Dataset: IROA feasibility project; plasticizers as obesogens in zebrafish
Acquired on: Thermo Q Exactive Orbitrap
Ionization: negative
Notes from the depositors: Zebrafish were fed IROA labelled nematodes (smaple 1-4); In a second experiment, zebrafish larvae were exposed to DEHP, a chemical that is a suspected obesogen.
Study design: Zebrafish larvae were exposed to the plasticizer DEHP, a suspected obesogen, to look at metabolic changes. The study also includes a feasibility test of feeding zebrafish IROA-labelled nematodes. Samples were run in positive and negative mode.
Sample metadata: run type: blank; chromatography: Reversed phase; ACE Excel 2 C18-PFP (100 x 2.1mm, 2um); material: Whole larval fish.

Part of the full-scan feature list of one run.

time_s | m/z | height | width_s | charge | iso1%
333 | 89.076 | 1.9e5 | 2 | - | -
350 | 88.004 | 3.8e5 | 11 | - | -
365 | 100.004 | 9.6e5 | 77 | - | -
365 | 72.992 | 5.0e5 | 79 | 1 | 3
376 | 85.004 | 6.7e5 | 121 | - | -
377 | 170.092 | 2.0e6 | 3 | 1 | 3
378 | 238.079 | 3.7e5 | 3 | 1 | 4
378 | 130.014 | 3.4e5 | 70 | - | -
378 | 103.003 | 2.8e5 | 69 | - | -
388 | 173.045 | 2.2e5 | 2 | 1 | 9
390 | 88.003 | 7.8e5 | 106 | - | -
390 | 84.008 | 3.1e5 | 92 | - | -
401 | 230.114 | 3.0e5 | 2 | - | -
405 | 143.071 | 2.4e5 | 2 | 1 | 8
409 | 157.051 | 2.0e5 | 3 | 1 | 8
414 | 230.114 | 3.1e5 | 2 | - | -
416 | 141.030 | 2.1e5 | 89 | - | -
416 | 113.035 | 2.0e5 | 105 | - | -
423 | 145.051 | 8.8e5 | 2 | 1 | 7
429 | 83.025 | 5.4e5 | 106 | - | -
439 | 96.969 | 3.0e5 | 557 | - | -
442 | 132.868 | 3.9e5 | 13 | - | -
442 | 134.865 | 3.7e5 | 14 | - | -
453 | 157.051 | 3.0e5 | 2 | 1 | 7
453 | 242.943 | 2.4e5 | 80 | 1 | 6
455 | 174.956 | 2.3e6 | 104 | - | -
459 | 274.089 | 1.0e6 | 3 | 1 | 21
459 | 435.192 | 2.6e5 | 2 | 1 | 40
459 | 206.102 | 1.3e7 | 2 | 1 | 17
459 | 213.117 | 2.5e6 | 2 | - | -
459 | 421.227 | 1.8e6 | 2 | 1 | 22
459 | 443.210 | 1.0e6 | 2 | 1 | 19
459 | 413.209 | 4.7e5 | 2 | 1 | 36
459 | 205.095 | 4.4e5 | 2 | - | -
459 | 106.041 | 3.2e5 | 98 | - | -
459 | 250.095 | 2.4e5 | 2 | - | -
459 | 165.019 | 2.3e5 | 2 | - | -
459 | 420.224 | 2.2e5 | 2 | - | -
459 | 214.119 | 2.7e7 | 2 | 1 | 0
459 | 282.107 | 2.2e6 | 3 | 1 | 1
459 | 429.245 | 1.9e6 | 2 | 1 | 2
459 | 451.229 | 1.1e6 | 2 | - | -
459 | 428.242 | 3.6e5 | 2 | - | -
459 | 203.082 | 2.5e5 | 2 | 1 | 21
459 | 260.125 | 2.3e5 | 2 | - | -
459 | 281.103 | 2.0e5 | 3 | - | -
460 | 272.077 | 3.5e5 | 3 | - | -
460 | 344.077 | 3.0e5 | 3 | 1 | 3
464 | 298.153 | 3.6e5 | 2 | 1 | 4
469 | 218.101 | 5.5e5 | 2 | 1 | 14
469 | 226.119 | 1.1e6 | 2 | 1 | 1
472 | 159.066 | 4.5e5 | 2 | 1 | 8
477 | 260.125 | 3.4e5 | 2 | - | -
482 | 165.019 | 7.1e5 | 3 | 1 | 9
482 | 159.066 | 2.2e5 | 2 | 1 | 6
485 | 242.943 | 2.7e5 | 26 | - | -
486 | 168.989 | 1.4e6 | 4 | 1 | 3
486 | 212.979 | 1.1e6 | 4 | 1 | 4
487 | 272.124 | 1.9e6 | 2 | 1 | 2
487 | 264.107 | 9.0e5 | 2 | 1 | 17
487 | 218.101 | 7.5e6 | 2 | 1 | 16
487 | 165.019 | 9.6e5 | 2 | 1 | 9
487 | 445.226 | 8.4e5 | 2 | 1 | 19
487 | 286.088 | 7.0e5 | 2 | 1 | 19
487 | 217.095 | 2.6e5 | 2 | - | -
488 | 226.119 | 1.7e7 | 2 | 1 | 1
488 | 294.107 | 1.6e6 | 2 | 1 | 3
488 | 225.116 | 1.5e6 | 2 | - | -
488 | 453.246 | 8.7e5 | 1 | 1 | 5
488 | 262.096 | 4.0e5 | 2 | 1 | 8
488 | 356.077 | 2.5e5 | 3 | - | -
488 | 215.092 | 3.0e5 | 2 | 1 | 9
493 | 272.124 | 3.2e5 | 2 | - | -
493 | 190.991 | 2.0e5 | 3 | 2 | 16
495 | 186.113 | 2.2e5 | 2 | 1 | 10
500 | 242.943 | 3.0e5 | 21 | - | -
506 | 164.927 | 2.0e5 | 22 | - | -
511 | 232.083 | 8.1e7 | 2 | 1 | 10
511 | 158.009 | 1.4e7 | 2 | 1 | 6
511 | 300.069 | 2.2e6 | 3 | 1 | 12
511 | 487.157 | 1.3e6 | 2 | 1 | 22
511 | 115.004 | 1.2e6 | 2 | 1 | 5
511 | 114.019 | 7.7e5 | 2 | 1 | 5
511 | 316.035 | 4.3e5 | 3 | 1 | 13
511 | 322.051 | 3.2e5 | 3 | - | -
512 | 160.842 | 2.3e5 | 1 | - | -
512 | 162.839 | 2.0e5 | 1 | - | -
514 | 173.082 | 1.7e6 | 3 | 1 | 9
514 | 195.064 | 2.1e5 | 3 | 1 | 9
519 | 207.011 | 2.4e5 | 2 | 1 | 11
525 | 171.066 | 4.4e5 | 5 | 1 | 9
527 | 206.082 | 2.8e5 | 2 | 1 | 13
530 | 164.927 | 2.0e5 | 89 | - | -
531 | 174.956 | 2.7e6 | 89 | - | -
531 | 242.943 | 3.1e5 | 88 | - | -
542 | 361.224 | 2.1e5 | 5 | 1 | 19
554 | 209.079 | 4.1e5 | 2 | 1 | 9
554 | 187.097 | 3.6e6 | 2 | 1 | 9
578 | 403.163 | 3.6e5 | 2 | 1 | 23
591 | 102.956 | 2.0e5 | 88 | - | -
